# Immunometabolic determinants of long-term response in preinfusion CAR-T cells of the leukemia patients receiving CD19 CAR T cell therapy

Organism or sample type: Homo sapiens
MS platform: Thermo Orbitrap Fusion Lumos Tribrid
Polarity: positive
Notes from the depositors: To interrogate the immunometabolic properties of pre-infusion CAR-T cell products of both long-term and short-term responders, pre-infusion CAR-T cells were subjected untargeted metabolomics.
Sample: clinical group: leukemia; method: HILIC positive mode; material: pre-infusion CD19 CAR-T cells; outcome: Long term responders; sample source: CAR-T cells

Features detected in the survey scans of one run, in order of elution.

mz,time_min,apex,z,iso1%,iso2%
339.0969,9.22,1.0e5,-,-,-
122.0964,9.23,1.0e6,-,-,-
83.0603,9.23,5.9e5,-,-,-
129.1022,9.23,5.1e5,-,-,-
111.0552,9.23,3.3e5,-,-,-
132.1019,9.23,2.6e5,-,-,-
116.0705,9.23,2.4e5,-,-,-
178.2850,9.23,1.2e5,-,-,-
268.1041,9.24,2.0e5,-,-,-
117.1022,9.25,1.3e5,-,-,-
175.9853,9.25,1.2e5,-,-,-
428.0368,9.26,5.7e5,-,-,-
277.1032,9.26,4.1e5,-,-,-
86.0600,9.26,2.1e5,-,-,-
288.2535,9.26,1.2e5,-,-,-
96.0443,9.27,5.5e5,1,9,-
129.1022,9.27,5.1e5,1,10,-
99.0552,9.27,3.5e5,-,-,-
110.0600,9.27,2.1e5,-,-,-
137.0709,9.27,1.3e5,-,-,-
405.0096,9.28,1.5e6,1,11,-
115.0865,9.28,1.1e6,-,-,-
123.0553,9.28,6.9e5,-,-,-
584.0886,9.28,3.7e5,1,17,-
589.0440,9.28,3.1e5,1,17,-
426.9914,9.28,2.8e5,-,-,-
247.0939,9.28,2.0e5,-,-,-
116.0705,9.28,1.8e5,-,-,-
141.1022,9.28,1.1e5,-,-,-
611.0257,9.28,1.0e5,-,-,-
124.0523,9.29,7.3e5,-,-,-
262.0507,9.29,4.8e5,-,-,-
422.0363,9.29,2.2e5,-,-,-
85.0760,9.30,2.6e5,-,-,-
83.0603,9.31,5.9e5,-,-,-
95.0603,9.31,3.4e5,-,-,-
142.9386,9.31,2.0e5,-,-,-
304.0228,9.31,1.5e5,-,-,-
356.0759,9.32,2.0e5,-,-,-
326.0046,9.32,1.1e5,-,-,-
450.0187,9.32,1.1e5,-,-,-
137.0708,9.34,1.2e5,-,-,-
444.0316,9.35,1.4e5,-,-,-
129.1022,9.36,4.9e5,-,-,-
99.0552,9.36,3.7e5,-,-,-
126.1365,9.36,3.6e5,-,-,-
304.0324,9.36,1.3e5,-,-,-
124.0869,9.37,1.6e6,-,-,-
74.0964,9.37,7.2e5,-,-,-
85.0760,9.37,3.6e5,-,-,-
137.0821,9.37,1.4e5,-,-,-
340.0810,9.38,1.3e5,-,-,-
83.0603,9.39,6.3e5,-,-,-
291.1300,9.39,1.3e5,-,-,-
87.0917,9.40,9.8e5,-,-,-
74.0964,9.40,7.5e5,-,-,-
99.0745,9.40,4.5e5,-,-,-
81.0447,9.40,3.7e5,-,-,-
100.0756,9.40,3.6e5,-,-,-
102.0913,9.41,1.2e5,-,-,-
118.0862,9.42,1.5e6,-,-,-
206.0552,9.42,8.4e5,-,-,-
124.0523,9.42,8.1e5,-,-,-
200.9968,9.42,6.2e5,-,-,-
129.1022,9.42,5.2e5,-,-,-
399.1446,9.42,2.3e5,1,22,-
99.0552,9.43,3.5e5,-,-,-
137.0708,9.43,1.3e5,-,-,-
159.9700,9.43,1.2e5,-,-,-
96.0443,9.45,5.3e5,-,-,-
123.0553,9.47,7.1e5,-,-,-
83.0603,9.47,6.0e5,-,-,-
129.1022,9.47,5.5e5,-,-,-
99.0552,9.47,4.8e5,-,-,-
113.0709,9.47,4.4e5,-,-,-
125.0709,9.47,3.3e5,1,14,10
215.1390,9.47,1.8e5,-,-,-
74.0600,9.47,1.7e5,-,-,-
110.0712,9.47,1.4e5,-,-,-
94.0651,9.47,1.3e5,-,-,-
90.0913,9.48,5.9e5,-,-,-
151.0966,9.49,1.7e5,-,-,-
142.9481,9.49,4.5e5,-,-,-
139.9878,9.49,2.8e5,-,-,-
262.9070,9.49,2.7e5,-,-,-
326.0143,9.49,1.9e5,-,-,-
137.0708,9.49,1.4e5,-,-,-
444.0316,9.49,1.1e5,-,-,-
104.9923,9.49,1.1e5,-,-,-
164.9300,9.49,1.1e5,-,-,-
127.0866,9.50,5.6e5,-,-,-
129.1022,9.50,5.2e5,-,-,-
74.0964,9.51,6.8e5,-,-,-
101.0709,9.51,2.9e5,-,-,-
126.1026,9.51,1.4e5,-,-,-
113.0709,9.55,3.9e5,-,-,-
99.0552,9.56,3.7e5,-,-,-
137.0821,9.56,2.1e5,-,-,-
98.0742,9.56,1.5e5,-,-,-
96.0443,9.59,5.0e5,-,-,-
